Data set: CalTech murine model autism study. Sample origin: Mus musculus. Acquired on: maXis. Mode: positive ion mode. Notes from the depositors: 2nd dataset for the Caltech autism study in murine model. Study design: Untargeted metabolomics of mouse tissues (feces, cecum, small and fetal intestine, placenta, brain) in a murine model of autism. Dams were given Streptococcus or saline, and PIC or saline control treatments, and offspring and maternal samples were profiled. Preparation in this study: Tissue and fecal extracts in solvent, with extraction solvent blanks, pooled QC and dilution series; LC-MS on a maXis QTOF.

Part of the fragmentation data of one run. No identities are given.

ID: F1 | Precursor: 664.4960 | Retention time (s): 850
349.1680	30%
363.1825	19%
523.4803	22%
615.4667	30%
616.4680	61%
617.4676	19%
630.4856	100%
631.4827	19%
646.5079	24%
647.4861	22%
661.5366	33%
662.4489	26%
662.4814	35%
664.4943	72%

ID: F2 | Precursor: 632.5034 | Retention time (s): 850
149.0976	23%
201.1134	26%
202.1154	14%
216.1387	57%
217.1418	28%
349.1691	13%
364.1901	18%
415.3537	19%
615.4651	40%
616.4661	44%
617.4619	20%
629.5167	42%
630.4920	68%
632.5035	100%

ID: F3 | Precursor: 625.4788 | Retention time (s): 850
336.1986	12%
339.2157	10%
345.2404	19%
346.2416	10%
349.1787	11%
562.5130	15%
622.0338	19%
622.4487	11%
622.6689	10%
623.3492	11%
623.4092	12%
623.5490	16%
623.6699	15%
625.4783	100%

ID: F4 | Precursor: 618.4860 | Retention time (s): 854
202.1271	3%
294.1104	6%
295.1207	4%
308.1263	13%
309.1290	5%
322.1402	3%
364.1897	6%
392.2190	4%
490.3285	3%
602.4517	3%
604.4799	4%
615.5330	3%
616.4678	6%
618.4879	100%

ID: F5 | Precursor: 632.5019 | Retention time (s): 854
151.0758	15%
201.1169	25%
202.1200	29%
216.1368	68%
217.1434	51%
348.1631	24%
349.1687	74%
350.1694	17%
415.3549	31%
615.4650	83%
616.4671	54%
629.5108	26%
630.4914	92%
632.5029	100%

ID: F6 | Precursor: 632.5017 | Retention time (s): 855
151.0729	16%
201.1152	16%
216.1377	63%
217.1443	56%
349.1667	40%
350.1743	12%
364.1908	23%
415.3565	40%
615.4666	99%
616.4689	58%
617.4754	19%
629.5117	19%
630.4904	93%
632.5007	100%

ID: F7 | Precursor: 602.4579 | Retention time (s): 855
121.0697	11%
204.1037	41%
293.1335	11%
309.1373	14%
321.1294	17%
322.1429	19%
323.1440	24%
332.1965	11%
390.1966	12%
446.2693	15%
599.4709	45%
600.4430	46%
600.5743	26%
602.4551	100%

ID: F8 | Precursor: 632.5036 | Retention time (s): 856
151.0746	24%
201.1162	35%
202.1218	61%
216.1383	94%
217.1453	67%
349.1701	45%
364.1948	16%
415.3539	57%
416.3642	14%
615.4728	33%
616.4697	29%
629.5150	54%
630.4892	52%
632.5053	100%

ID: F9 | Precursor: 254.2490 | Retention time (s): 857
115.9632	6%
172.0775	10%
177.1207	11%
194.0772	6%
196.2160	8%
199.1161	7%
212.2379	16%
213.2355	13%
239.0940	6%
254.2450	100%

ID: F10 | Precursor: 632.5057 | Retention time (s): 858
151.0742	13%
201.1158	37%
202.1226	29%
216.1366	78%
217.1449	97%
218.1523	21%
415.3565	71%
416.3626	24%
615.4741	23%
616.4675	36%
629.5133	57%
630.4588	30%
630.4958	34%
632.5054	100%

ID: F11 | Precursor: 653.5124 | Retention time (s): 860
87.0400	1%
99.0815	1%
346.2467	1%
587.4680	1%
617.5668	1%
632.6373	2%
633.5350	1%
633.6401	1%
639.4322	1%
650.5092	3%
650.5547	1%
651.4927	2%
651.5456	1%
653.5123	100%

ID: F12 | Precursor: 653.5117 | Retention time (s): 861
159.1134	1%
162.1364	1%
175.1083	1%
190.1250	1%
236.2435	1%
307.2694	1%
525.7793	1%
615.5355	1%
618.5429	1%
632.6387	1%
650.4937	2%
651.4244	1%
651.5366	2%
653.5114	100%

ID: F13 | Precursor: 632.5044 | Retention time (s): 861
149.0952	14%
188.1054	19%
201.1155	33%
202.1175	22%
203.1273	27%
216.1377	85%
217.1443	90%
218.1521	25%
415.3545	74%
539.4406	23%
616.4690	32%
629.5073	75%
630.5121	42%
632.5082	100%

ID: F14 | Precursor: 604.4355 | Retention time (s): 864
176.0697	22%
188.0668	7%
282.2825	16%
402.3535	25%
537.5302	8%
544.4263	7%
561.4143	13%
576.4409	17%
590.4545	7%
601.5574	29%
602.4584	45%
602.5175	16%
602.5651	11%
604.4360	100%

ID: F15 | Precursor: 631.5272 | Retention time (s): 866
95.0877	4%
202.1208	9%
319.2190	4%
321.2418	7%
331.2688	3%
338.1740	4%
349.1821	4%
367.2072	4%
417.3824	4%
616.4796	6%
628.4659	5%
628.4901	5%
629.5115	49%
631.5283	100%

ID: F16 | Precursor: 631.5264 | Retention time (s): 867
217.1482	6%
264.2642	5%
321.2379	8%
323.2597	6%
338.1765	6%
347.2703	6%
349.2769	10%
372.1140	5%
611.5016	5%
616.4732	12%
617.4725	5%
628.4751	11%
629.5096	48%
631.5286	100%

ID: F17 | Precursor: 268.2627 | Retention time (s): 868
83.0839	8%
125.0997	14%
128.1414	7%
139.1483	6%
186.1111	10%
186.1515	8%
196.1785	9%
226.2609	27%
268.2653	100%

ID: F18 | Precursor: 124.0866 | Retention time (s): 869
123.0802	10%
123.9619	12%
124.0246	1%
124.0863	100%

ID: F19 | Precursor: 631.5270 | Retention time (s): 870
201.1141	5%
202.1222	10%
217.1426	5%
321.2504	5%
350.1740	9%
613.7448	5%
616.4825	15%
617.4847	6%
618.4906	6%
628.4741	8%
628.5873	13%
629.5068	34%
629.5613	9%
631.5298	100%

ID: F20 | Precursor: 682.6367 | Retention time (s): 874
147.1167	11%
262.2537	35%
280.2620	32%
281.2699	12%
298.2714	18%
538.4897	24%
539.4929	11%
646.6108	22%
663.4604	12%
664.6177	39%
665.6186	14%
679.4957	11%
680.5394	12%
682.6340	100%

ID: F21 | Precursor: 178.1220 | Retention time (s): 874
80.9362	3%
135.9239	10%
137.1047	5%
178.1243	100%

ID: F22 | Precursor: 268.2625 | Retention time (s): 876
111.1180	14%
134.9555	11%
208.9041	15%
209.2288	6%
226.2613	16%
227.1620	12%
268.2650	100%

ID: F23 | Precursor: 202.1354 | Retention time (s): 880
120.0577	100%
133.9759	11%
133.9868	15%
137.9667	9%
138.9672	11%
140.0510	7%
155.9749	21%
159.9446	17%
160.9445	7%
161.9698	8%
177.9593	20%
182.9604	14%
185.1554	8%
202.1385	94%

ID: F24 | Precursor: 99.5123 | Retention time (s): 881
79.0015	57%
87.0038	92%
88.0031	87%
96.0121	100%
97.0121	40%

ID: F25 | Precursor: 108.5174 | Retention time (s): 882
86.0039	54%
87.0056	100%
88.0053	57%
95.9955	55%
96.0096	64%
97.9506	57%
98.0168	34%
99.0130	64%

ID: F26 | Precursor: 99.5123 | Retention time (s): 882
77.9988	17%
78.9985	34%
87.0044	71%
88.0055	100%
96.0092	78%
97.0083	44%
97.9994	15%

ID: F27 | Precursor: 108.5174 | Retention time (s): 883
74.9989	6%
80.9364	4%
86.0060	6%
87.0039	100%
95.0125	26%
96.0084	30%
97.0093	9%
97.9512	10%
98.0156	16%
98.9504	7%
99.0149	7%
106.0150	15%
107.0038	10%

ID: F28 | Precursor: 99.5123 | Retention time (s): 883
78.9991	17%
87.0034	71%
88.0047	14%
89.9504	10%
90.9455	9%
92.9478	5%
95.9596	8%
96.0100	78%
97.0085	100%
98.0074	37%

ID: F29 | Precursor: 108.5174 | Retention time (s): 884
77.9969	11%
81.0690	8%
87.0049	100%
88.0052	16%
89.9061	11%
90.8993	7%
95.0109	7%
95.8544	7%
96.0098	52%
97.0093	16%
97.9936	11%
98.0138	29%
99.0110	8%
105.0133	10%

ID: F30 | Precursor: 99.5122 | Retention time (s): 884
74.9398	8%
77.9977	6%
87.0048	87%
87.0271	7%
88.0045	30%
89.0031	12%
90.9482	7%
95.9905	7%
96.0086	27%
97.0095	100%
97.1356	6%
98.0057	22%

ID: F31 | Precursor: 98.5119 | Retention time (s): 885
79.0183	4%
86.0072	4%
87.0038	100%
88.0040	14%
96.0094	35%
97.0105	21%

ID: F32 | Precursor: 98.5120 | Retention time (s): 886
77.9986	7%
78.9997	13%
83.9969	6%
87.0044	100%
88.0048	32%
88.9493	8%
89.0008	9%
95.0962	8%
96.0099	69%
97.0103	25%

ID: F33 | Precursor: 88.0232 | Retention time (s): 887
86.0067	100%

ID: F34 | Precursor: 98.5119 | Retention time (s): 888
77.0055	8%
77.9990	12%
82.9958	6%
87.0040	100%
90.0093	5%
90.9486	17%
92.9471	4%
95.0134	7%
96.0088	93%
97.0105	32%

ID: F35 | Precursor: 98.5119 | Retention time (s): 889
77.9975	7%
79.0007	4%
86.0063	12%
87.0036	100%
90.9476	9%
95.0131	8%
95.1116	4%
96.0093	77%
97.0091	23%

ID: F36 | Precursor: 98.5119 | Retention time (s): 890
77.9983	9%
86.0071	20%
87.0046	100%
88.0030	9%
90.9455	8%
95.0115	6%
96.0093	88%
97.0092	11%

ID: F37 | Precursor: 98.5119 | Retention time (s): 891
77.9991	16%
86.0059	17%
87.0048	100%
90.9484	10%
95.0098	6%
96.0087	100%

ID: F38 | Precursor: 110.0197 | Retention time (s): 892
77.9984	12%
86.0051	4%
87.0042	100%
95.0115	9%
96.0091	74%
98.0145	12%
99.0131	35%
105.0144	9%

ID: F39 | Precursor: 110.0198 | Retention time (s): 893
77.9987	9%
86.0060	7%
87.0041	100%
90.9460	4%
96.0094	64%
98.0151	6%
99.0130	30%
99.9469	5%
105.0142	6%

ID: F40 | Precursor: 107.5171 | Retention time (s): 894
86.0068	90%
95.0101	100%
99.0031	62%
104.0187	50%

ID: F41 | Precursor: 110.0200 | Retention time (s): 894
77.9985	11%
86.0070	6%
87.0040	100%
90.9475	4%
95.0098	5%
96.0094	62%
98.0146	8%
99.0132	33%
105.0149	7%

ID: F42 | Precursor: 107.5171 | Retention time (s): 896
76.9958	22%
86.0069	54%
87.0041	68%
95.0100	100%
97.9621	28%
102.8732	33%
105.0125	12%

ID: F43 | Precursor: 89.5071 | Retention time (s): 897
77.9958	4%
86.0066	16%
87.0041	100%

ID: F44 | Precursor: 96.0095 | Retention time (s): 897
77.0020	5%
77.9987	6%
86.0062	46%
87.0046	100%
90.9477	9%
96.0096	82%

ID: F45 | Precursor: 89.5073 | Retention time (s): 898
77.9990	6%
86.0068	6%
87.0046	100%

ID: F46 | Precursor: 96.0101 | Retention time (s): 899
76.9879	7%
77.9983	11%
86.0076	25%
87.0041	100%
88.0065	10%
88.9520	5%
90.9485	25%
94.0121	5%
96.0092	39%

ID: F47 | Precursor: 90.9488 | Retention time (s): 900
77.9996	6%
87.0045	100%
90.9475	20%

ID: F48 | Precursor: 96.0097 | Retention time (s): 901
86.0087	28%
87.0044	100%
88.9518	5%
90.9481	12%
96.0091	46%

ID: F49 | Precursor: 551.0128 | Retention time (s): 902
74.9347	4%
115.9601	12%
133.9710	11%
245.9388	7%
247.9362	8%
248.9183	5%
319.9359	4%
321.9314	4%
470.9940	11%
526.0030	6%
526.9986	100%
527.5003	19%
527.9978	10%
537.0092	6%
